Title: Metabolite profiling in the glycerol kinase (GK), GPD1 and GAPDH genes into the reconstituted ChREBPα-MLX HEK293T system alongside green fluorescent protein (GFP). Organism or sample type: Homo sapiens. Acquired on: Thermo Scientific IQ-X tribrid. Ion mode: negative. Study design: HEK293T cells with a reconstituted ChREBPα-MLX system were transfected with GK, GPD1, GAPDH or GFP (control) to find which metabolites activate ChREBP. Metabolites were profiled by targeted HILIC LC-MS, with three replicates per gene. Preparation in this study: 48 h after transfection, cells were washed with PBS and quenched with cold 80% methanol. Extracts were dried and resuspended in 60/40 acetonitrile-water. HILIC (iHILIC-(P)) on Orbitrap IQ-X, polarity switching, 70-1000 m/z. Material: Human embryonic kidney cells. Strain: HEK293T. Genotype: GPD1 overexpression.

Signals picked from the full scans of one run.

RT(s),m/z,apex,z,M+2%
483,218.035,1.8e5,1,34
483,242.080,1.2e5,-,-
483,228.064,8.9e4,-,-
483,752.194,6.9e4,-,-
483,98.974,5.7e4,-,-
483,226.049,2.9e4,-,-
483,138.980,2.6e4,-,-
483,140.012,2.5e4,-,-
483,123.993,2.5e4,-,-
483,271.106,2.4e4,-,-
483,167.035,2.1e4,-,-
483,229.059,2.1e4,-,-
483,489.117,2.0e4,-,-
483,184.038,2.0e4,-,-
483,608.212,1.9e4,-,-
483,209.070,1.7e4,-,-
483,278.047,1.6e4,-,-
483,580.181,1.5e4,-,-
484,537.138,1.8e5,1,-
484,103.004,1.5e5,-,-
484,307.114,1.4e5,1,-
484,569.128,1.2e5,-,-
484,892.217,9.9e4,-,-
484,903.270,6.0e4,-,-
484,170.991,3.2e4,-,-
484,275.017,2.8e4,-,-
484,545.097,1.9e4,-,-
484,559.120,1.6e4,-,-
485,881.164,1.5e5,1,-
485,479.128,5.2e4,-,-
485,300.049,4.8e4,-,-
485,193.035,1.8e4,-,-
485,272.954,1.6e4,-,-
485,661.156,1.5e4,-,-
487,870.112,5.8e4,-,-
487,85.755,5.3e4,-,-
487,152.996,5.2e4,-,-
487,85.756,4.5e4,-,-
487,472.062,2.4e4,-,-
487,171.599,2.4e4,-,-
